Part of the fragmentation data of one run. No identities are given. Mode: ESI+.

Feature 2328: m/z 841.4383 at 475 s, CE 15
- INTENSE: 838.2645, 760.6346, 129.1019, 838.3741, 765.0477, 86.0964, 815.4258, 810.4297, 839.5464, 830.2598, 823.2829
- MODERATE: 756.4185, 832.8018, 84.0808

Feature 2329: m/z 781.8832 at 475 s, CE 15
- INTENSE: 129.1019, 766.3590, 765.8024, 733.8098, 120.0808, 773.6652, 740.8702, 774.1530, 678.9332, 679.1317, 86.0969, 759.3005, 84.0811, 779.4331

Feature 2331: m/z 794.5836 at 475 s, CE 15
- INTENSE: 108.1383, 68.0767, 120.0804, 756.9913, 761.2831, 757.4104, 129.1020, 172.8098, 84.0811, 736.0714, 745.1108, 86.0959, 725.7752, 775.7288

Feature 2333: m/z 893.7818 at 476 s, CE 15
- INTENSE: 891.8000, 827.4216, 889.1863, 129.1017, 849.6927
- MODERATE: 891.2230, 887.9106, 761.8510, 136.0765, 645.9440, 884.8373, 740.8168, 862.4607, 880.2691

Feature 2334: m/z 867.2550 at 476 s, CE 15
- INTENSE: 828.2324, 809.1880, 798.7101, 818.1262, 120.0799, 786.8216, 136.0751, 751.7671, 842.0644, 837.4022, 860.8803, 129.1015, 864.1901, 109.0583

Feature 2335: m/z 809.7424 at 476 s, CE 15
- INTENSE: 792.6872, 800.9916, 136.0747, 757.8387, 120.0806, 129.1013, 784.4482, 748.6262, 66.0500, 742.0725, 699.5833
- MODERATE: 793.9391, 805.4451, 636.0624

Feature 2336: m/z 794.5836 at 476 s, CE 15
- INTENSE: 84.0805, 718.3429, 781.2402, 129.1019, 741.5308, 748.8422, 792.5764, 792.1434, 120.0802, 717.4242, 745.5835
- MODERATE: 136.0749, 699.3883, 772.4222

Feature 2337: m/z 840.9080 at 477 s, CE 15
- INTENSE: 129.1028, 809.9717, 688.3676, 86.0964, 717.4232, 806.4023, 836.4514, 827.3741, 84.0806, 590.6920, 837.4942, 813.3116
- MODERATE: 718.4542, 120.0793

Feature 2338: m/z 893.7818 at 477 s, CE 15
- INTENSE: 872.3727, 891.7169, 129.1020, 865.0861, 824.9992, 751.1799, 850.4506, 836.1654, 893.7760, 848.1259, 835.1212, 800.8854, 651.8715, 891.8406

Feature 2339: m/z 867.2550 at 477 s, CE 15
- INTENSE: 789.8825, 798.6038, 726.4393
- MODERATE: 84.0806, 858.5345, 803.3019, 838.4376, 129.1021, 136.0750, 763.7243, 689.4962, 793.9062, 806.4785, 759.1406

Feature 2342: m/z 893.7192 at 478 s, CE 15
- INTENSE: 802.0760, 810.0160, 802.3666, 149.9459, 789.8839, 784.0651, 844.2983, 871.4918, 836.8289, 851.6978, 845.4012, 820.7137, 63.9258, 870.3834

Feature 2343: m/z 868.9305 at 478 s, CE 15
- INTENSE: 863.0633, 827.2851, 844.1088, 862.4269, 810.0991, 820.1354, 783.4358, 136.0763, 371.2218, 849.4927, 120.0801, 803.8769
- MODERATE: 811.2683, 783.0316

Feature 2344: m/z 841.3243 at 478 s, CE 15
- INTENSE: 834.7834, 817.6857, 129.1018, 802.0219, 749.7158, 836.8244
- MODERATE: 818.0610, 830.8406, 110.0717, 824.9933, 839.6432, 767.0406, 84.0441, 822.3712

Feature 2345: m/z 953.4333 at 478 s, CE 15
- INTENSE: 953.4306
- MODERATE: 814.3413, 917.8273, 921.3234, 868.7682, 947.5013, 951.1443, 129.1013, 941.7228, 776.5009, 941.6799, 926.9567, 941.5693, 942.5807

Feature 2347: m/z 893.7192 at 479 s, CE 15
- INTENSE: 835.0912, 891.8935, 891.1902, 813.7966, 129.1012, 879.6078, 805.4584
- MODERATE: 859.0374, 891.2557, 698.8163, 807.7232, 889.4232, 287.2083, 717.4317

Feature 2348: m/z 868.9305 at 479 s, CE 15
- INTENSE: 858.7118, 830.1139, 805.7628, 792.6790, 829.5339
- MODERATE: 808.6548, 716.9553, 697.0769, 120.0812, 704.9482, 777.9875, 72.0803, 677.4613, 811.4302

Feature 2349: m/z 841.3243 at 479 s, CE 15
- INTENSE: 839.5522, 839.7821, 802.0869, 836.6174, 136.0745, 836.9402, 784.6539, 839.3668, 797.2217, 804.3007, 86.0965, 837.5059, 120.0819, 823.2326

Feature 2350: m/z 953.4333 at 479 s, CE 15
- INTENSE: 822.8667, 761.7533, 867.6450, 820.6011, 943.4610, 942.8726, 948.5614, 926.1863, 950.3575, 767.9600
- MODERATE: 927.3680, 781.9208, 129.1015, 846.9348

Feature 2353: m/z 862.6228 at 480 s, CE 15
- INTENSE: 852.3532, 859.1220, 816.0192, 702.8389, 118.8990, 822.0274, 797.5953, 860.0838, 860.7561, 137.1087, 786.8789, 807.4499, 123.9872, 840.6281

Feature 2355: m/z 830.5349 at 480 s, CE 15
- INTENSE: 120.0803, 823.5213, 796.4083, 725.8378, 777.9847, 824.3156, 777.5662, 824.2170, 800.7532, 823.4085, 686.3651, 784.7828, 824.4805, 786.9708

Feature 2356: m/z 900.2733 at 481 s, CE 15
- INTENSE: 828.4711, 776.7604, 830.4155, 849.3239, 859.2243, 774.4376, 881.5421, 825.9686, 136.0751, 892.4770, 871.9885, 880.0043, 882.0280
- MODERATE: 129.1018

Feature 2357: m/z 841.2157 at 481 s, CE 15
- INTENSE: 815.6893, 129.1018, 835.9553, 86.0958, 835.5354, 785.1940, 796.4787, 830.7538, 831.5034, 779.3188, 834.0959, 84.0809, 822.9130, 666.5953

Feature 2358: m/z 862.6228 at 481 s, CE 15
- INTENSE: 86.0962, 856.7953, 136.0745, 120.0802, 824.8264, 860.2946, 846.9232, 856.9056, 739.9707, 826.8601, 787.4675, 792.7112, 857.9705, 859.6793

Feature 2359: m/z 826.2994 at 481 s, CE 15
- INTENSE: 818.0464, 773.2681, 824.4468, 120.0821, 817.4694, 800.6503, 738.0380, 730.8358, 818.6020, 763.6967, 822.3049, 779.6871, 84.0802, 675.8647

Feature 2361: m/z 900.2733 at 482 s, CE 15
- INTENSE: 751.1409, 846.0823, 897.9233, 882.1638, 834.5828, 812.8483, 893.3250, 898.2866, 769.2915
- MODERATE: 867.3591, 120.0804, 866.8667, 897.9853, 850.6705

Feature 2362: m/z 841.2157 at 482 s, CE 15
- INTENSE: 129.1016, 830.4412, 813.8252, 807.1375, 120.0800, 822.2789, 810.4080, 86.0966, 110.0716, 838.3817, 806.3262
- MODERATE: 70.0646, 661.0752, 829.9937

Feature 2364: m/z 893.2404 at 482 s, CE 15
- INTENSE: 76.9710, 864.3454, 57.0885, 890.9183, 883.0784, 862.7002, 833.6873, 855.6680, 890.5959, 814.0713, 120.0812, 891.3215
- MODERATE: 51.0437, 129.1019

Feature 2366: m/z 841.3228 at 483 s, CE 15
- INTENSE: 84.0807, 129.1020, 136.0757, 820.5367, 754.0936, 762.7076, 70.0651, 86.0962, 120.0797, 796.0811, 808.9254
- MODERATE: 812.0652, 677.7266, 800.8053

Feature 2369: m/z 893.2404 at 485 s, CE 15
- INTENSE: 883.8660, 891.2410, 841.0577, 881.8156, 129.1020, 816.4055, 877.9946, 889.9062, 725.6483
- MODERATE: 866.4359, 876.7515, 811.5122, 837.2247, 884.6008

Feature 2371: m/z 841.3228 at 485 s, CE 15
- INTENSE: 129.1021, 84.0805, 835.6794, 715.7014, 839.0978, 826.3678, 120.0810, 86.0966, 825.4612, 837.6876, 833.9594
- MODERATE: 136.0758, 835.8731, 110.0715

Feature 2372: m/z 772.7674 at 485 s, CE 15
- INTENSE: 706.4644, 756.8792, 752.7401, 136.0754, 764.7571, 120.0792, 758.9333, 129.1006, 699.1884, 86.0967, 672.9803, 758.3126, 84.0800, 664.3569

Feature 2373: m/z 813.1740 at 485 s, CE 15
- INTENSE: 86.0959, 129.1016, 120.0811, 749.5452, 803.0649, 771.2840, 795.9747, 731.2051
- MODERATE: 110.0710, 789.3931, 771.2537, 136.0757, 770.6650, 785.6938

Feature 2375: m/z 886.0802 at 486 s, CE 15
- INTENSE: 845.1431, 834.9509, 841.6263, 745.7841, 783.6857, 94.8810, 864.9937
- MODERATE: 873.7104, 765.2775, 814.1026, 120.0805, 819.3055, 136.0749, 761.3521

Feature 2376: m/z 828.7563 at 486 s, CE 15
- INTENSE: 766.7373, 796.2937, 797.5436, 86.9065, 84.0805, 136.0751, 825.3726, 748.4787, 86.0973, 120.0792
- MODERATE: 818.4169, 129.1017, 812.0275, 70.0651

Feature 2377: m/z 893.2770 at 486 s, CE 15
- INTENSE: 774.4112, 883.1066, 824.5435, 821.0237, 129.1020, 833.2491, 120.0808, 888.2244, 84.0807, 741.4838, 86.0965, 886.8734, 866.6979, 783.3309

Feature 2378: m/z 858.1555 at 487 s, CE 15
- INTENSE: 823.0671, 835.8326, 850.0853, 796.9843, 70.0653, 853.1448, 120.0806
- MODERATE: 701.8568, 776.0684, 86.0958, 839.9478, 850.8433, 790.8483, 565.2159

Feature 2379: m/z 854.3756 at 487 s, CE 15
- INTENSE: 767.9160, 811.9365, 136.0756, 120.0797
- MODERATE: 714.9368, 847.8239, 792.5488, 746.9360, 752.0606, 844.2751, 829.3081, 825.6454, 811.7310, 821.9791

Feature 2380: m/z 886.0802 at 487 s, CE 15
- INTENSE: 855.1700, 857.3802, 880.5157, 830.3928, 120.0814, 770.8357, 694.6568, 129.1017
- MODERATE: 879.9578, 828.1630, 136.0757, 856.4296, 869.3691, 874.3187

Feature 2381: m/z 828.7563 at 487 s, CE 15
- INTENSE: 758.1437, 787.3917, 787.3718, 736.4719, 780.7880, 806.1862, 129.1016
- MODERATE: 635.0999, 733.7159, 800.1690, 817.5612, 721.4157, 776.4260, 739.4860

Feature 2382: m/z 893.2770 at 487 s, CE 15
- INTENSE: 847.3749, 890.5156, 891.7123, 732.2017, 129.1008, 870.5359, 820.1658, 890.7710, 884.3065, 816.8039, 870.7269, 836.2838, 890.2119
- MODERATE: 871.2013

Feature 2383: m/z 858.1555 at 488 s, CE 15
- INTENSE: 234.9223, 836.5453, 86.0963, 805.3829, 120.0801, 795.5511, 846.4370, 846.1450, 129.1010
- MODERATE: 793.3643, 833.4318, 838.8095, 842.3943, 816.1980

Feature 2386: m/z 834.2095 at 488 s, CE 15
- INTENSE: 100.1104, 814.4507, 55.0597, 67.0263, 759.4783, 794.5079, 814.7637, 716.3120, 57.9766, 807.9780, 64.8855, 781.4907, 826.1409, 79.0118

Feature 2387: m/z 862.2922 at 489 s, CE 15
- INTENSE: 800.3449, 796.5338, 798.9993, 120.0798, 86.0963, 792.4256, 855.1099, 129.1020, 748.9890, 720.9579, 814.8262, 803.1021, 836.7324, 755.2066

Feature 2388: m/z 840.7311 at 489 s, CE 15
- INTENSE: 86.0960, 120.0805, 822.0187, 136.0749, 84.0807, 129.1014, 779.0364, 823.9416, 787.4655, 820.7795, 713.2848, 804.1003, 821.1589, 828.8823

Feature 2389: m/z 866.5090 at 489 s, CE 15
- INTENSE: 831.8545, 842.9595, 864.3646, 842.5571, 120.0803, 840.5651, 860.1731, 813.7271, 793.0385, 852.9521, 829.2827, 739.2155, 129.1018, 781.6749

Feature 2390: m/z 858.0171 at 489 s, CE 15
- INTENSE: 773.0574, 855.4674, 129.1024, 744.4774, 743.4527, 120.0799, 845.4428, 843.9157, 798.5222, 84.0808, 845.4938, 136.0747, 807.7653, 853.4873

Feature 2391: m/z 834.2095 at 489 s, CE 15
- INTENSE: 810.3466, 86.0969, 120.0808, 813.5167, 815.4168, 258.7590, 679.1801, 750.5469, 801.4058, 824.9221, 807.2304, 831.9761, 129.1008
- MODERATE: 794.1890

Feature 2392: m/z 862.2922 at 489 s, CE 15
- INTENSE: 793.3703, 848.1259, 859.5749, 856.7661, 84.0808, 820.2427, 819.7784, 129.1018, 120.0805
- MODERATE: 70.0655, 858.8690, 846.6904, 859.3701, 845.4866

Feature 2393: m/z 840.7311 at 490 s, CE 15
- INTENSE: 255.9033, 836.7858, 819.6451, 802.0037, 120.0805, 129.1011, 136.0744, 794.3532, 776.9941, 814.1938, 828.2872, 754.8822, 832.0917, 816.9861

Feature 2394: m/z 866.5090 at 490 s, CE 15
- INTENSE: 862.2701, 129.1000, 120.0800, 797.4929, 84.0805, 840.2894, 864.3999, 136.0750, 855.1098, 823.1360, 852.3061, 750.8745, 774.1412, 842.6600

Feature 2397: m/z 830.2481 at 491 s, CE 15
- INTENSE: 296.9691, 637.7242, 794.1327, 800.9061, 477.8152, 820.1971, 51.0736, 83.0167, 102.9498, 116.0893, 51.9947, 738.7576, 56.0666, 77.8950

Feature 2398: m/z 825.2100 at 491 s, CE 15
- INTENSE: 802.4086, 811.0322, 816.5596, 822.5802, 84.0797, 86.0968, 120.0801, 596.1068, 129.1026, 753.8779
- MODERATE: 822.4304, 790.7650, 822.7661, 791.0507

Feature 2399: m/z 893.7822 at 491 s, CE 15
- INTENSE: 818.8783, 841.5002, 859.2177, 854.1221, 765.8372, 110.0714, 890.1531, 120.0807, 129.1017, 803.0821, 893.7827, 86.0960, 814.6920, 891.5636

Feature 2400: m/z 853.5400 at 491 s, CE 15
- INTENSE: 843.8728, 850.6732, 129.1032, 813.3059, 120.0806, 136.0763, 835.8390, 70.0643, 803.9006, 831.1210, 822.8658, 712.1609, 84.0798
- MODERATE: 829.3960

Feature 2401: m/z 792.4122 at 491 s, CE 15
- INTENSE: 129.1023, 750.9661, 120.0801, 86.0969, 756.3943, 84.0808, 770.8951, 136.0756, 781.7108, 771.2687
- MODERATE: 787.9601, 751.4689, 733.4075, 784.8669

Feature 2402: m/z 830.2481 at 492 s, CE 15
- INTENSE: 120.0800, 86.0963, 136.0759, 786.8994, 744.6671, 732.8098, 754.5234, 825.4601, 807.7277, 129.1014, 795.2799, 721.5161, 723.0847, 806.4190

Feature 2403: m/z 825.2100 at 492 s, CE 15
- INTENSE: 761.7837, 786.9374, 805.0238, 70.0642, 707.4781, 784.5179, 784.1272, 770.9321, 803.4760, 86.0971, 762.8561
- MODERATE: 136.0747, 649.6349, 120.0792

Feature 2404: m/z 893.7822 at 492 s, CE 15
- INTENSE: 86.0962, 891.5885, 852.9320, 890.7078, 841.6496, 84.0813, 840.4335, 120.0805, 871.1060, 695.6559, 811.3115, 136.0750
- MODERATE: 866.2286, 889.9622

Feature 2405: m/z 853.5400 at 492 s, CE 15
- INTENSE: 129.1019, 136.0757, 831.4614, 836.6437, 743.6392, 735.8171, 841.8896, 787.7290, 70.0652, 740.7579, 796.2860, 837.5422
- MODERATE: 805.2220, 86.0969

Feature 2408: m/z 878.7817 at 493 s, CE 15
- INTENSE: 762.8398, 864.8068, 853.6032, 81.9021, 52.9873, 772.8711, 845.3829, 121.0348, 319.7168, 775.1342, 129.1023, 834.5635, 97.9694, 804.3219

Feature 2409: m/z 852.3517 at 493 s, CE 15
- INTENSE: 104.8460, 668.4141, 792.3971, 129.1019, 801.9129, 86.0958, 747.9792, 820.0980, 845.8231, 813.8740, 645.8303, 845.7432, 843.3195, 818.8365

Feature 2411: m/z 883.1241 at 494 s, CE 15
- INTENSE: 880.7423, 677.0581, 740.8482, 878.3615
- MODERATE: 865.7642, 871.4310, 708.9621, 854.1175, 785.5366, 814.1274, 120.0803, 613.0159, 871.1239, 702.6843

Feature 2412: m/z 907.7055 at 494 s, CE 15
- INTENSE: 848.3719, 850.1892, 902.2383, 811.7293, 120.0803, 864.6737, 809.6433, 849.1431, 885.7685, 661.5859, 70.0647, 805.0168, 855.6129, 758.0485

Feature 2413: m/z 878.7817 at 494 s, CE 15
- INTENSE: 819.4027, 871.1072, 791.6969, 869.0606, 747.1500, 129.1018
- MODERATE: 851.4642, 765.0035, 868.5930, 747.2260, 844.5637, 813.4281, 842.7858, 872.8490

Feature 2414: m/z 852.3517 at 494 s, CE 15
- INTENSE: 808.3638, 841.3984, 823.1066, 129.1013, 819.9723, 755.3138, 839.6210, 84.0805, 777.9132, 763.5217, 830.9207, 70.0646, 762.8990, 842.8129

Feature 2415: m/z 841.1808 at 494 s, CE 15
- INTENSE: 129.1019, 86.0958, 813.6119, 120.0801, 136.0754, 84.0799, 705.5077, 714.9711
- MODERATE: 839.4670, 765.3926, 722.6400, 826.6060, 760.6981, 831.3170

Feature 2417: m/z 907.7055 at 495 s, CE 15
- INTENSE: 860.7451, 859.6515, 863.9525, 725.8104, 891.7645, 698.4418, 848.6141, 856.4396
- MODERATE: 772.0663, 865.2402, 852.0649, 834.4330, 84.0800, 833.5936

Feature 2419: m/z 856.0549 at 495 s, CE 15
- INTENSE: 129.1016, 90.0045, 88.0613, 54.0684, 210.0869, 120.0813, 130.8324, 836.5874, 800.4801, 806.1304, 719.9313, 766.6089, 85.0944, 87.9178

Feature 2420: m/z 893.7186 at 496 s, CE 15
- INTENSE: 888.7892, 887.2426, 753.0548, 797.2206, 744.1699, 129.1017, 719.6439, 120.0806, 888.1135, 770.4729, 892.0840, 878.4158, 869.5815, 84.0808

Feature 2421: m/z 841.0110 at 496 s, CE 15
- INTENSE: 129.1021, 821.9227, 120.0815, 136.0752, 832.2233, 824.4944, 821.6768, 742.9525
- MODERATE: 84.0800, 806.1940, 821.6404, 816.3232, 812.3887, 839.2635

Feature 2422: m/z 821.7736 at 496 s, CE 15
- INTENSE: 744.2830, 783.8124, 129.1019, 136.0746, 789.2204, 86.0953, 697.7888, 815.9295, 120.0800
- MODERATE: 273.3435, 70.0653, 748.3014, 794.3485, 810.0025

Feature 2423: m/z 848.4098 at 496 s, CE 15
- INTENSE: 799.7930, 838.1099, 840.6244, 838.0103, 788.3323, 129.1016, 831.5941, 798.4149, 86.0960, 845.0253, 84.0808, 825.8428, 839.6274, 775.5006

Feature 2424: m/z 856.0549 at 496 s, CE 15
- INTENSE: 828.8729, 120.0806, 762.3719, 136.0754, 798.3353, 129.1010, 84.0806, 817.0150, 836.4544, 735.0069, 832.5002
- MODERATE: 815.0204, 792.4672, 86.0958

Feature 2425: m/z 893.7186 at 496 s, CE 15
- INTENSE: 891.5461, 891.5604, 129.1023, 893.7117, 120.0808, 84.0803, 86.0960, 840.3288, 863.8138, 836.1157, 796.4226, 717.3251, 876.6302, 858.0009

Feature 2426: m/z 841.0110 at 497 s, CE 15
- INTENSE: 129.1019, 797.8831, 120.0803, 86.0968, 758.0960, 770.3294, 835.4243, 84.0804, 837.6622, 761.0033
- MODERATE: 833.7524, 136.0757, 833.3220, 838.7886

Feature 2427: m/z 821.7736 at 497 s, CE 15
- INTENSE: 129.1015, 86.0965, 785.8470, 750.1381, 120.0813, 795.7173
- MODERATE: 787.2780, 136.0756, 771.0160, 84.0799, 709.0944, 755.1359, 809.6052, 762.5078

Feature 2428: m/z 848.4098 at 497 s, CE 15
- INTENSE: 827.7607, 120.0807, 831.5539, 828.4467, 753.8341, 839.1273, 129.1032, 86.0961
- MODERATE: 716.5524, 787.3980, 70.0647, 835.5950, 757.4706, 812.9245

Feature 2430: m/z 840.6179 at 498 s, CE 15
- INTENSE: 834.7391, 76.8956, 763.7698, 54.0572, 87.9619, 129.1018, 771.0841, 84.0805, 778.2732, 136.0753, 798.4018, 756.8262, 318.1951, 93.1136

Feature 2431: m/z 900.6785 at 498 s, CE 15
- INTENSE: 828.7161, 889.2083, 892.5027, 129.1006, 898.1050, 843.3595, 70.0649, 884.4894, 762.3525, 895.9304, 826.6902, 864.5944
- MODERATE: 136.0747, 793.3457

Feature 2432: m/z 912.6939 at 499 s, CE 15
- INTENSE: 825.8171, 877.1635, 892.7529, 880.2370, 798.6253, 832.8268, 735.8096, 884.8536, 845.7392, 877.6318, 120.0816, 864.7737, 819.3810, 886.7723

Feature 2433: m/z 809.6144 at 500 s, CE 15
- INTENSE: 86.0961, 757.8407, 129.1026, 770.8659, 706.3017, 84.0808, 779.7720, 120.0799, 769.1271, 793.7440, 136.0776, 70.0646
- MODERATE: 803.7338, 761.1907

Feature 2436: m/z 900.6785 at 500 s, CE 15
- INTENSE: 870.2749, 848.8964, 763.7990, 129.1027, 861.3796, 885.3429, 897.9924, 853.0417, 785.6928, 811.6799, 854.9758, 869.5049, 750.8686, 859.1840

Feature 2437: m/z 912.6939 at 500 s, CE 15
- INTENSE: 882.6646, 894.8220, 816.6450, 903.1970, 891.3235, 723.5604, 821.4025, 867.1486
- MODERATE: 818.0965, 905.1356, 772.9349, 746.4346, 120.0819, 900.1506

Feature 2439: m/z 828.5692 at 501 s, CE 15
- INTENSE: 807.3384, 813.3313, 120.0809, 86.0960, 110.0707, 136.0748
- MODERATE: 821.0729, 639.0673, 692.6962, 635.3312, 814.0902, 775.4538, 815.8046, 826.6290

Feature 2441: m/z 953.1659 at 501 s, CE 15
- INTENSE: 812.1970, 887.3026, 894.0471, 875.8101, 150.0849, 880.6262, 843.7029, 915.8052, 887.0459, 937.8589, 945.4357, 58.9661, 790.2487, 949.7210

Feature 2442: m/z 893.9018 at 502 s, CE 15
- INTENSE: 129.1028, 890.0341, 878.8363, 879.9928, 776.0582
- MODERATE: 86.0966, 850.9919, 723.1988, 120.0797, 760.5060, 888.6469, 84.0802, 830.5439, 885.6328

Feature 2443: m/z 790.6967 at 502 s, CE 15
- INTENSE: 129.1011, 689.6394, 120.0794, 86.0965, 779.9742, 764.5369, 84.0799, 770.6047, 697.9233, 700.1695, 751.5557, 159.0898, 709.1350, 773.6673

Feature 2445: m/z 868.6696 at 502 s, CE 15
- INTENSE: 136.0752, 86.0964, 120.0804, 786.8584, 808.3890, 84.0809, 836.3680, 795.0706, 711.2816, 834.4231, 806.6994, 855.4938, 864.4604, 800.8284

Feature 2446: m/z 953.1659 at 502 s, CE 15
- INTENSE: 942.7545, 852.4025, 824.7241, 844.1906, 843.4789, 949.4380, 950.0046
- MODERATE: 945.5991, 947.0932, 797.3531, 878.4612, 951.2943, 905.1860, 935.1842

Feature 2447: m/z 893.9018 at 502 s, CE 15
- INTENSE: 120.0800, 129.1028, 838.4660, 70.0652, 750.7714, 893.9014, 887.3257, 890.5284, 843.1956, 885.4742, 889.9943, 851.3727, 892.1096, 845.1816

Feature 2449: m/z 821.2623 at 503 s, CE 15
- INTENSE: 129.1019, 798.0387, 120.0798, 806.4382, 785.8345, 732.9039, 216.0592, 804.5853, 86.0965, 110.0720, 784.8182, 136.0749, 754.6465, 805.8537

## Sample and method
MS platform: Waters SYNAPT G2-S
